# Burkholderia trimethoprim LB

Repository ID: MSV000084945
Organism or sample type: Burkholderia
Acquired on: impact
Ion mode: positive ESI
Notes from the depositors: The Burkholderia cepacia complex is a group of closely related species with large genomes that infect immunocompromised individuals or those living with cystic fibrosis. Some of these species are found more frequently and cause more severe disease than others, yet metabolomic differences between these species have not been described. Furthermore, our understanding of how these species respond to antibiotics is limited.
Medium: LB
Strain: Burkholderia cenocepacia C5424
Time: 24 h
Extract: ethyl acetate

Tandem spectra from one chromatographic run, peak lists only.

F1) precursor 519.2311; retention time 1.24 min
70.065,55
136.075,137
259.115,1000
260.118,143
261.123,895
283.105,205

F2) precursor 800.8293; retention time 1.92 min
280.096,1000
281.099,73
283.105,53
345.075,54
410.154,104
410.656,44
540.211,209
540.712,149
541.211,60

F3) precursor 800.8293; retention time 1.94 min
280.097,1000
281.099,69
283.104,56
410.155,91
410.657,51
540.213,204
540.715,121
541.215,57

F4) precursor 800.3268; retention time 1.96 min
280.097,1000
281.099,69
410.155,101
410.656,36
540.212,197
540.715,145
541.215,52

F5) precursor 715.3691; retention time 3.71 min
267.100,69
295.095,986
296.098,123
313.105,1000
314.109,114
331.117,564
332.119,80
505.233,648
506.235,206
523.243,218

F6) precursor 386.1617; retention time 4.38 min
120.080,62
140.067,50
264.101,1000
265.104,72
283.075,158
301.084,127

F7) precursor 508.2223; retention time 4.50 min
245.128,34
264.101,409
267.110,1000
386.162,31

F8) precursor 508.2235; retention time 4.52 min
264.101,381
265.104,32
267.110,1000
268.114,34
386.161,34

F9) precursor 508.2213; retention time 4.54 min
264.101,415
267.109,1000
386.160,33

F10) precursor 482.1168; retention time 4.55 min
237.995,177
239.078,1000
240.083,88
267.109,413
268.113,80

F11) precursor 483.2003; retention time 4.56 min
237.996,88
239.078,1000
240.081,139
267.109,234
268.114,35

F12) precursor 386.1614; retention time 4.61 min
120.080,70
154.072,35
228.079,36
245.127,75
264.101,1000
265.105,54
283.074,192
284.078,46
301.085,83
319.095,60

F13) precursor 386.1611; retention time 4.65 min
120.080,76
154.072,36
217.133,39
245.128,74
264.101,1000
265.105,79
283.075,152
301.085,112

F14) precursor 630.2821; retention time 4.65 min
264.101,1000
265.105,62
386.161,251
386.662,143

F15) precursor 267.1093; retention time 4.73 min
130.064,116
134.046,223
165.022,83
167.025,44
182.048,1000
183.050,84
184.044,46
194.050,50
248.096,85
267.109,523

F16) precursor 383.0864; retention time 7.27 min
123.042,45
169.075,1000
170.078,117
181.031,94
215.020,254
383.089,85

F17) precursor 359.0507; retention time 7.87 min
92.049,109
120.044,1000
121.047,50
331.057,56
359.052,557

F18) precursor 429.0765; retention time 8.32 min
123.026,51
169.075,1000
170.078,123
199.024,368
211.995,218
213.002,71
227.019,231
245.984,185
261.007,570
429.073,226

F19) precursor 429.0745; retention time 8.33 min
169.075,1000
170.078,74
199.024,322
211.995,212
213.002,71
227.018,222
245.983,153
261.006,595
262.011,66
429.076,237

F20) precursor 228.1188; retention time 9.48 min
140.037,620
158.049,200
183.082,195
208.107,611
217.113,1000

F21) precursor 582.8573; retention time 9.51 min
376.257,44
395.232,1000
395.734,431
396.234,107
404.238,401
404.739,178
582.859,553

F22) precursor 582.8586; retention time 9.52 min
376.261,45
395.233,1000
395.736,464
396.235,132
404.239,384
404.739,198
405.240,43
582.860,569

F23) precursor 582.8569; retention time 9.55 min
376.261,39
395.232,1000
395.734,562
396.235,156
396.738,34
404.238,422
404.740,210
405.240,63
582.858,624

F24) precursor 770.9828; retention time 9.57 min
376.259,105
377.262,33
393.285,63
395.232,85
395.733,39
398.240,1000
399.244,81
404.238,34
582.858,48
583.359,38

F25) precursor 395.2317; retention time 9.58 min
209.128,48
275.173,108
292.202,80
293.187,91
302.186,377
303.189,91
376.259,1000
377.262,425
378.265,74
395.233,761

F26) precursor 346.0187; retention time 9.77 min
315.974,95
330.997,764
331.999,123
332.997,84
346.020,1000

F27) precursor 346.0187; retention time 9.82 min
299.023,26
315.972,71
330.995,722
331.998,119
332.992,59
346.019,1000

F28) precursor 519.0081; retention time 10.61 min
199.024,261
211.996,111
213.001,43
227.018,206
245.983,103
261.007,1000
262.009,116
263.003,100
409.977,83
471.005,113

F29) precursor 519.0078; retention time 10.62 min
199.024,252
211.995,152
213.002,51
227.019,185
245.982,70
261.007,1000
262.009,93
263.003,105
409.978,96
471.005,120

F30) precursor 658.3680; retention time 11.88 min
70.028,359
121.064,334
138.091,485
139.049,383
207.112,1000
208.115,124
276.134,207
452.264,605
453.268,158
658.369,95

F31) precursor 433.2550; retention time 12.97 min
95.086,34
197.080,161
237.111,42
433.256,1000

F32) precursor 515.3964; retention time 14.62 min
112.028,274
131.001,127
223.049,264
231.142,423
295.194,180
313.204,170
350.257,1000
350.758,417
387.241,171
515.395,467

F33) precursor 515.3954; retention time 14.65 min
112.027,261
131.001,133
223.048,209
231.142,366
295.194,178
313.205,131
350.257,1000
350.759,409
387.240,181
515.395,324

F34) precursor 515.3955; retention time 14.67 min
112.028,229
131.001,107
223.048,213
231.143,374
295.194,176
313.205,105
350.258,1000
350.760,393
387.242,147
515.396,290

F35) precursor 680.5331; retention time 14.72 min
231.143,160
350.258,751
350.760,308
351.261,84
353.266,1000
354.270,162
387.242,35
515.395,372
515.898,229
516.400,74

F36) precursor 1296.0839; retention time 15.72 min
659.288,1000
660.292,374
977.438,127
977.941,127
978.440,81
1292.581,104
1293.082,177
1293.585,244
1294.087,138
1296.090,258

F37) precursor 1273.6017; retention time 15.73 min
581.242,141
582.245,39
637.305,1000
638.308,343
639.311,61
1273.601,379

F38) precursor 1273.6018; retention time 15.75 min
581.242,145
582.245,44
637.305,1000
638.308,334
639.311,59
1273.602,400

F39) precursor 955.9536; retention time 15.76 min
581.242,286
582.245,88
637.305,1000
638.308,337
639.311,65

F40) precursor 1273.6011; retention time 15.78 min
581.242,135
582.245,32
637.305,1000
638.308,328
639.311,62
1273.600,614

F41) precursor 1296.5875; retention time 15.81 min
659.287,1000
660.290,406
661.293,75
977.434,321
977.940,323
978.439,191
978.943,77
979.441,30
1296.589,323

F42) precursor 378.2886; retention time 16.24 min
95.085,72
112.027,230
131.001,426
149.012,83
223.049,104
323.225,346
341.236,262
341.306,85
359.245,91
378.288,1000

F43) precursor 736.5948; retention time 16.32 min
245.158,53
378.289,387
378.791,196
379.293,38
381.298,1000
382.301,191
557.443,260
557.945,181
558.446,79

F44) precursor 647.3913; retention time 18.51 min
95.084,39
507.441,194
647.393,1000

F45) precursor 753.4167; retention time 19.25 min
119.084,31
753.419,1000

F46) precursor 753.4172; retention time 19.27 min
119.086,37
753.419,1000

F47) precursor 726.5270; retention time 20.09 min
111.043,47
119.085,1000
120.088,120
129.054,73
133.064,39
135.080,52
681.471,97
682.476,33
726.529,310

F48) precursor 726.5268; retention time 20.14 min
91.054,50
111.043,39
119.085,1000
120.088,88
129.054,77
133.063,33
135.079,44
681.475,111
682.476,50
726.533,305

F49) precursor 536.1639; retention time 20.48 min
73.046,302
147.065,564
149.044,408
281.051,1000
282.052,219
283.048,141
299.061,640
326.967,159
503.108,211
519.139,153

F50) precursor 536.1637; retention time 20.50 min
73.046,329
147.065,547
149.044,388
281.051,1000
282.052,224
299.061,545
300.062,158
326.966,171
503.107,238
519.139,158

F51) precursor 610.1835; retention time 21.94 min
73.046,602
147.065,315
221.084,538
266.999,447
281.051,383
285.010,315
299.062,241
355.070,1000
356.071,304
610.185,715

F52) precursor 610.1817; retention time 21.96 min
73.046,760
147.065,459
149.045,287
221.084,649
266.999,583
281.051,516
285.010,326
355.070,1000
356.071,313
610.185,659
